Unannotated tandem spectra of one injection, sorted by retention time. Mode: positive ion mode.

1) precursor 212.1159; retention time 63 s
strong (>30%): 103.0562 120.0818
medium (5-30%): 84.0461 84.0821 86.9565 91.0546 93.0633 110.0760 121.0848 130.0859 136.0863 147.1080 170.0315 174.0054
weak (<5%): 95.0641 107.0514 126.0947 139.0889 157.0636

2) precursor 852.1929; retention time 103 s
strong (>30%): 229.1518 231.1685
medium (5-30%): 86.0980 229.9958 230.1544 232.1676 233.1476 622.0231
weak (<5%): 136.0616 167.0366 186.0785 215.1465 228.0652 234.1790 357.1885 382.0675 483.1733 489.0161

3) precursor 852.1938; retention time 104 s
strong (>30%): 229.1552 231.1700
medium (5-30%): 86.0980 185.1657 230.1561 231.1246 232.1734 299.1683 427.1474 622.0245
weak (<5%): 229.1030 594.0926 624.0228 776.1951 805.2753

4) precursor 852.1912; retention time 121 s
strong (>30%): 231.1704 622.0228
medium (5-30%): 120.0683 150.0620 185.1626 227.1161 232.1687 233.1527 246.0937 272.1613 292.1092 366.1567 587.0845 621.9126 624.0369 690.2685 745.3086
weak (<5%): 279.1338 533.0879

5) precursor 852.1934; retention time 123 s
strong (>30%): 231.1676 622.0339
medium (5-30%): 133.1080 157.1044 168.0611 185.1653 186.1655 204.0894 232.1670 300.1432 366.1409 507.0762 589.3138
weak (<5%): 132.0989 235.1473 299.0747 375.1201 657.2361

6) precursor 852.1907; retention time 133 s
strong (>30%): 231.1694 622.0312
medium (5-30%): 86.0944 229.1540 232.1715 623.0290
weak (<5%): 96.0456 116.0684 117.0699 185.1622 187.1465 203.1716 204.0929 205.0924 230.1498 234.1770 299.1272 365.1363 366.1399 621.9294 622.9686 631.2611

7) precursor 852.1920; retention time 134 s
strong (>30%): 229.1554 231.1695 622.0318
medium (5-30%): 86.0998 116.0696 204.0872 230.1577 232.1775
weak (<5%): 118.0868 129.1080 168.0661 185.1610 186.0742 203.1398 213.1537 233.1734 272.0552 473.3337 501.1561 594.1539 621.9324 623.0280

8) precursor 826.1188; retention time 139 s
strong (>30%): 188.0694 622.0292
medium (5-30%): 205.0967 623.0356
weak (<5%): 146.0592 159.0891 189.0731 204.0846 206.0989 540.0021 621.8973 624.0474

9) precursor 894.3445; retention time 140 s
strong (>30%): 894.3393
medium (5-30%): 119.0568 143.0841 188.0674 252.0732 265.0888
weak (<5%): 163.0605 185.0966 205.1011 280.0524 330.1251 366.1304 430.2233 457.2222 469.0816 478.1011 491.0928 497.1465 516.1898 669.2335 703.2338 859.3332

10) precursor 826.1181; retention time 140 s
strong (>30%): 188.0695 622.0282
medium (5-30%): 189.0739 205.0962 623.0320
weak (<5%): 146.0589 159.0919 206.0952 624.0269

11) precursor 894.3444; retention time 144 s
strong (>30%): 894.3443
weak (<5%): 120.0630 127.0376 147.1084 187.1086 188.0682 198.0425 204.0780 205.0985 230.1078 271.0774 366.1241 384.1188 420.1379 422.0729 456.1620 462.2352 492.1299 580.2026 596.2613 603.1139 877.3170

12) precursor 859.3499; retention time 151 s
strong (>30%): 163.0592 204.0850 704.3442
medium (5-30%): 138.0547 145.0497 164.0691 168.0641 173.0915 174.0926 186.0768 205.0914 325.1146 366.1363 367.1488 454.2121 501.2644 528.2018 532.2637 535.2452 705.3458 706.3442 852.2996

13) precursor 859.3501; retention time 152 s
strong (>30%): 163.0590 204.0860 366.1377 704.3434
medium (5-30%): 168.0664 173.0938 186.0690 205.0825 274.1377 325.1097 528.1896 529.1949 532.2554 535.2494 690.2360 705.3524 852.2921
weak (<5%): 292.1024 367.1429 533.2736 535.7403 706.3586

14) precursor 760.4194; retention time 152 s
strong (>30%): 173.0893 204.0865 760.4234
medium (5-30%): 138.0563 145.0508 163.0598 168.0657 186.0741 205.0909 228.1327 230.1119 241.0683 274.1396 312.1402 329.1826 366.1381 431.2151 501.2553 532.2608 533.2779 704.3568 758.3709

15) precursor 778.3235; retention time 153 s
strong (>30%): 163.0591 173.0909 204.0857 366.1390 704.3469
medium (5-30%): 126.0559 138.0539 168.0665 186.0754 205.0911 228.1324 274.1374 329.1750 501.2720 528.1868 532.2521 690.2432 705.3458 775.3978 776.3920
weak (<5%): 325.1117 431.2160

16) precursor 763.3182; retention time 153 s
strong (>30%): 163.0612 204.0852 704.3447
medium (5-30%): 126.0557 138.0562 145.0489 168.0672 173.0919 186.0782 205.0921 274.1389 366.1378 501.2694 528.1786 532.2615 705.3635
weak (<5%): 144.0652 241.0660 295.1033 367.1519 759.3672 760.4088

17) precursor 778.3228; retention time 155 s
strong (>30%): 204.0876 704.3517
medium (5-30%): 126.0540 127.0390 145.0480 163.0613 168.0619 173.0916 187.1061 205.0970 213.1209 366.1384 377.1687 431.2150 501.2762 528.1978 529.2025 532.2615 705.3665 776.3691 776.4037
weak (<5%): 533.2646

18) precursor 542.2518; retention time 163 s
strong (>30%): 223.1073 251.1026
medium (5-30%): 130.0928 136.0751 157.0969 178.0869 185.1669 187.1113 203.0995 209.1015 213.1248 215.1382 224.1086 234.1424 244.1303 252.1034 344.1801 350.1692 373.1361 433.2383
weak (<5%): 227.1085 245.0776

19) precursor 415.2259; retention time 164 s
strong (>30%): 187.1076 201.1234
medium (5-30%): 183.1492 188.1104 212.1024 229.1523
weak (<5%): 116.0728 130.0849 136.0746 141.1005 155.0781 175.1168 183.1127 185.1618 186.0856 197.1287 203.1383 229.1242 230.1554 244.1636 297.1833 300.1909

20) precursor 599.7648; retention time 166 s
strong (>30%): 136.0748 348.1162 366.1259
medium (5-30%): 116.0706 137.0770 175.0718 185.0511 187.1065 203.0667 228.1329 234.1453 235.1428 251.1022 263.1351 320.1230 338.1332 349.1226 362.2115 367.1332 373.1390 407.2303 465.1994

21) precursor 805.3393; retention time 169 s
strong (>30%): 129.1017 226.1175 244.1247 433.1795 805.3402
medium (5-30%): 187.0623 204.0866 213.0862 217.1167 227.1328 297.1660 325.1867 326.1820 331.1555 337.1462 344.1275 355.1595 373.1703 397.2282 460.2080 803.3867 803.4521

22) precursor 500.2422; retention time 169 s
strong (>30%): 110.0724 156.0764 185.1642 213.1570 215.1365 257.1198
medium (5-30%): 116.0723 143.1184 175.1184 185.0898 187.1036 197.1248 199.1049 201.1236 213.1243 229.1136 239.1129 271.1761 285.1515 299.1756 372.2194 413.2084

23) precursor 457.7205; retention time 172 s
strong (>30%): 229.1537
medium (5-30%): 141.0655 157.0963 183.1498 185.0906 186.0867 226.0798 230.1572 243.1079 295.1020 316.1835
weak (<5%): 110.0703 129.1026 147.1118 169.0608 198.0856 212.0645 229.0945 286.1122 312.1301 340.1272 454.1684

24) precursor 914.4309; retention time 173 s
strong (>30%): 686.2830 914.4297
medium (5-30%): 229.1548 471.1934 565.2022 582.2259 599.2518 600.2551 635.2060 651.2438 652.2344 668.2708 669.2585 670.2614 687.2856 897.4087
weak (<5%): 243.1074 330.1378 444.2444 454.1619 501.2066 896.4122

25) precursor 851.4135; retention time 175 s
strong (>30%): 244.1660 328.1138 851.4128
medium (5-30%): 203.0856 204.0877 231.1693 245.0791 318.1247 343.2219 346.1208 373.1824 401.1630 426.2282 447.2048 491.1800 492.1755 509.1918 510.2068 608.2628 634.2859 848.4243 849.4178

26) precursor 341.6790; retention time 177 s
strong (>30%): 110.0718
medium (5-30%): 86.0983 111.0748 120.0812 130.0522 130.0853 136.0770 147.1111 156.0768 175.1167 181.1111 207.0927 221.1066 249.1013 252.1128 253.0935 267.1080 270.1184 288.1109 306.1207 307.1213 324.1301

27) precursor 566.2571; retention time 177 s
strong (>30%): 102.0556 201.0863
medium (5-30%): 104.0534 136.0752 160.0772 202.0873 205.0995 215.0848 215.1382 219.0964 231.0973 233.0947 237.1251 258.1075 265.1197 272.1254 278.1131 290.1283 489.2646 490.2749 493.2482 566.2554

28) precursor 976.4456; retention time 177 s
strong (>30%): 976.4446
medium (5-30%): 204.0857 343.2028 344.2105 458.2250
weak (<5%): 215.1348 247.0975 259.0827 272.1689 284.1618 286.1429 352.1855 357.2080 363.1894 366.1436 472.2539 528.2665 569.2573 573.2446 682.3465 683.3442 829.2349

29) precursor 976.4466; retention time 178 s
strong (>30%): 976.4520
medium (5-30%): 126.0593 204.0868 343.2125 443.2134 458.2155
weak (<5%): 203.1029 215.1408 344.2116 345.2206 382.2471 407.2310 460.2812 550.2619 561.2975 562.2664 577.3290 597.3181 679.3685 954.3409 972.4453 973.4320

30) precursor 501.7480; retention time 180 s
strong (>30%): 217.0819 245.0758
medium (5-30%): 129.1021 147.0769 157.0618 159.1120 173.1281 175.1187 181.0605 185.1652 187.1086 187.1434 199.0710 215.1371 218.0849 229.1163 232.1421 242.1481 244.0927 246.0780 315.1266 416.2623

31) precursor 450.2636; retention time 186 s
strong (>30%): 86.0980 110.0727 129.1034 136.0750 147.1122 173.0913 201.1231 213.0869 229.1218
medium (5-30%): 120.0820 156.0775 159.0920 173.1298 183.1130 185.0923 187.1393 207.1116 215.1389 217.1203 219.1339 258.1365 301.1876

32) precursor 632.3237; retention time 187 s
strong (>30%): 260.0874 331.1245 402.1600
medium (5-30%): 145.0609 157.1310 171.1109 185.1301 187.1052 215.1385 216.0985 230.1133 231.1696 244.0923 258.1062 286.1056 313.1139 357.1361 374.1680 384.1501 470.2211 487.2462 515.2463

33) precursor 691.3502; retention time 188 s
strong (>30%): 244.1670 299.1362 691.3505
medium (5-30%): 101.0727 129.1017 147.1129 175.1185 186.0859 187.1050 201.0832 201.1232 215.1410 226.1143 229.1229 256.0895 296.1924 341.1402 370.1682 375.2106 688.3918 688.4183 689.4078

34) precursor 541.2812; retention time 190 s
strong (>30%): 187.1432
medium (5-30%): 136.0749 147.1092 188.1454 201.1221 215.1386 229.1518 258.1406 275.1699 480.1753
weak (<5%): 86.0972 101.0714 120.0803 129.1010 142.1234 228.1268 242.1501 257.1584 278.1142 302.1721 388.2549 502.2994

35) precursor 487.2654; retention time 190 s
strong (>30%): 120.0790 129.1027 187.1060 201.1269 213.0876 215.1014 215.1384 216.1346 229.1162 229.1520 231.1693 243.1315 259.0945 326.1705 445.2362
medium (5-30%): 136.0771 143.1167 175.1230 199.1757 246.1440 270.1750 276.1359

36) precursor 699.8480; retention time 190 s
strong (>30%): 229.1539 699.8519
medium (5-30%): 129.1024 230.1570
weak (<5%): 170.0864 187.1014 201.1277 208.0649 213.1272 215.1379 231.1570 233.1503 268.1684 300.1296 357.2519 405.2064 456.2556 498.2885 505.7685 506.2760 697.3652 698.3048

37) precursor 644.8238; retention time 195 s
strong (>30%): 214.1181 285.1561 529.2255
medium (5-30%): 169.0980 186.0870 186.1237 197.0922 215.1244 232.1397 301.1138 316.1110 345.2248 383.1583 400.1823 413.1311 416.2630 430.1560 501.2285 512.2009 602.3238 628.2960 644.8226

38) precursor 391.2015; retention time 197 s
strong (>30%): 136.0751 229.1539
medium (5-30%): 120.0818 127.0854 129.1023 175.0912 183.1499 230.1577 233.1271
weak (<5%): 86.0977 104.0546 119.0511 130.0855 132.0996 143.1179 147.0440 147.1156 157.0975 173.1276 201.1207 203.0860 261.1221

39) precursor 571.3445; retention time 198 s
strong (>30%): 173.0911 229.1537 272.1597
medium (5-30%): 110.0720 136.0772 141.1028 145.0973 147.1111 159.0780 183.1478 187.1087 197.1270 213.0893 215.1383 227.1376 230.1586 273.1574 300.1918 343.1966
weak (<5%): 86.0988 169.0961 173.0614

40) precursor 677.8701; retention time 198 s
strong (>30%): 157.1355 185.1280 186.0862 259.1743 260.1941 300.1287 370.2090 484.2485 676.3442 677.8729
medium (5-30%): 86.0984 147.1112 213.1176 217.0788 228.1328 342.2128 371.2133 439.2269 467.2263 485.2525 674.3943 675.3596

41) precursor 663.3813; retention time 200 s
strong (>30%): 187.1084 230.0793 344.1461
medium (5-30%): 104.0529 213.1270 215.1393 243.1314 278.1135 285.1537 301.1199 302.1201 316.1747 317.1928 318.1439 343.1545 345.1522 448.2210 475.1832 660.3478 661.2852 661.3620 663.3840

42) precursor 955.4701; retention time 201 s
strong (>30%): 482.2971 741.3415 742.3484 955.4744
medium (5-30%): 215.1376 268.1638 454.2334 474.1825 483.2986 642.2729 643.2787 723.3304 743.3495
weak (<5%): 314.2050 446.1855 456.1723 475.1837 528.2276 555.2768 583.2787 713.3484 714.3500

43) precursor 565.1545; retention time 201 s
strong (>30%): 136.0743 325.0695 337.0689 349.0697 379.0815 391.0788 409.0904 427.1014 511.1243
medium (5-30%): 295.0585 380.0812 397.0899 403.0821 421.0909 433.0905 439.1053 445.0924 451.1017 457.1049 469.1060 475.1053 481.1132

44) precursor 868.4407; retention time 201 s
strong (>30%): 654.3096 655.3110 868.4435
medium (5-30%): 169.0973 215.1391 268.1650 387.1512 468.2475 482.2982 555.2382 626.3187 636.3024 656.3140
weak (<5%): 201.0844 314.2043 339.2061 454.2306 483.3031 484.1992 486.2151 525.2623 627.3135

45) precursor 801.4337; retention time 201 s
strong (>30%): 203.1021 397.2063 415.2185 486.2558 528.3030 599.3381
medium (5-30%): 215.1368 274.1401 286.1746 314.1695 326.1699 344.1815 357.2124 416.2188 468.2452 500.3064 510.2896 529.3046 571.3431 581.3292 600.3414 801.4341

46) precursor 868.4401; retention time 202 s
strong (>30%): 654.3093 868.4376
medium (5-30%): 169.0968 215.1373 268.1636 269.1653 339.2024 387.1497 441.2019 454.2305 482.2960 483.3033 525.2549 555.2436 626.3119 655.3141 656.3145
weak (<5%): 245.1855 556.2388 583.2762 627.3138 636.2954

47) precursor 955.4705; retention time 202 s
strong (>30%): 741.3428 742.3454 955.4697
medium (5-30%): 201.1250 215.1392 268.1658 474.1786 482.2928 483.2981 642.2672 713.3443 743.3431
weak (<5%): 269.1689 314.2060 332.2190 446.1551 454.2283 475.1818 491.2446 555.2737 723.3365 724.3351

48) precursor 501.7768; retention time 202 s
strong (>30%): 129.1020 157.0963 185.0914 187.1039 199.1785 215.1412
medium (5-30%): 86.0977 120.0798 136.0744 169.0964 185.1637 187.1431 201.1236 213.0845 213.1597 219.1376 229.1169 243.1382 244.1247 258.1088 413.2010 462.2564

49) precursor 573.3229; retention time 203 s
strong (>30%): 136.0770 214.1190 215.1385 243.1327
medium (5-30%): 86.0978 129.1011 155.0838 169.1356 186.1219 187.1057 193.0967 197.0892 197.1252 201.1234 207.1104 209.0957 213.0872 215.1053 216.1399 232.1285 244.0979 268.1677

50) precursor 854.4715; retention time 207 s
strong (>30%): 538.2599 555.2897 651.3497 668.3718 669.3779
medium (5-30%): 228.1343 243.1094 341.2183 356.1967 425.1766 427.2281 442.2040 452.2422 469.2760 527.2929 539.2676 556.2928 623.3510 640.3787 652.3510 670.3771 854.4750

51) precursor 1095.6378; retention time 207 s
strong (>30%): 1095.6372
medium (5-30%): 173.1257
weak (<5%): 127.0332 136.0757 163.0647 169.0473 204.0951 244.1260 247.0529 274.0895 326.1979 366.1338 370.1163 407.1906 409.1691 500.2991 673.3451 693.4052 771.2672 776.4535 844.3167 854.4568

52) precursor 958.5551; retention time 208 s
strong (>30%): 958.5574
weak (<5%): 203.1005 299.1758 300.1541 333.2150 399.2233 400.2173 426.1973 447.2597 512.3104 576.2928 582.3027 600.3030 631.3797 699.3573 713.3821 794.4496 795.4303 812.4429 955.4873 956.4783 956.5231

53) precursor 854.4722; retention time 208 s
strong (>30%): 215.1384 555.2858 668.3685 854.4677
medium (5-30%): 185.0912 186.0724 190.0509 203.1048 204.0918 208.0552 228.1339 242.1454 243.1357 314.1472 328.1682 334.0847 442.2039 538.2629 640.3702 651.3546 652.3482 669.3765

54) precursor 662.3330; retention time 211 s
strong (>30%): 229.1530
medium (5-30%): 201.1214 229.1176 230.1574 662.3397
weak (<5%): 136.0759 185.0931 200.1001 200.1397 201.0884 203.1054 215.1402 230.0764 243.1305 244.0936 249.1235 314.1702 329.1421 330.1353 442.2338 443.2068 530.2401

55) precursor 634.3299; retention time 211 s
strong (>30%): 136.0761 171.1104 199.1425 215.1382 227.1371 243.1332 244.1629 263.1364 374.2063 406.1973 489.2622 634.3207
medium (5-30%): 147.0762 187.0683 201.0874 277.1518 300.1491 404.1568 404.2280 517.2363 519.2844 632.3142

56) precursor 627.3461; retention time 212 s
strong (>30%): 215.1372 243.1327
medium (5-30%): 187.1075 213.1205 215.1057 244.1350 342.2002 345.2264 346.1452 399.2304 457.2281 458.2313 473.2837 624.0364 627.3455
weak (<5%): 86.0983 175.1186 201.1225 216.1411 247.0722 344.1419 586.3676

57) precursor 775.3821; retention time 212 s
strong (>30%): 186.1233 214.1190 327.2000 775.3923
medium (5-30%): 187.1236 199.1061 201.1222 215.1101 215.1415 229.1519 406.1682 420.2155 454.2331 456.2387 558.2925 657.3608 666.3227 757.4020 772.3935 772.4655 773.4041 773.4418

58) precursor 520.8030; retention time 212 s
strong (>30%): 120.0796 127.0864 136.0762 155.0814 217.0844 221.0927 292.1289
medium (5-30%): 86.0984 129.1018 147.1131 159.0876 175.1176 201.1202 215.1378 219.1455 231.1098 235.1477 243.1341 265.1141 272.1679 293.1144 330.1644

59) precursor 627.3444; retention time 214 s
strong (>30%): 200.1373 215.1388 243.1340 310.1729 624.0349
medium (5-30%): 129.1021 136.0746 201.0866 201.1205 211.1096 213.1201 217.1202 227.0991 228.1345 229.1553 260.1911 314.1672 401.2358 415.2192 457.2260 625.3528 627.3417

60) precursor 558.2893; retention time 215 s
strong (>30%): 104.0514 127.0851 136.0756 155.0800 159.0925 160.0791 191.1012 205.0999 215.1363 229.1535 233.0930 272.1032 272.1684 413.7328 414.2324 533.2811
medium (5-30%): 177.0545 185.1637 213.1571 215.0851 314.1361 330.1694

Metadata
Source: Mus musculus
Instrument: maXis
Material: caecum
Treatment: gavage of Taurocholic acid
Background: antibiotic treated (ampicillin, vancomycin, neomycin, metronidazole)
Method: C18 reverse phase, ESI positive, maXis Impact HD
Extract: methanol-water (7:3)
Health: healthy
Project: Antibiotic Mice All Tissue
Keywords: Antibiotics, Bile Acids, Mice tissue
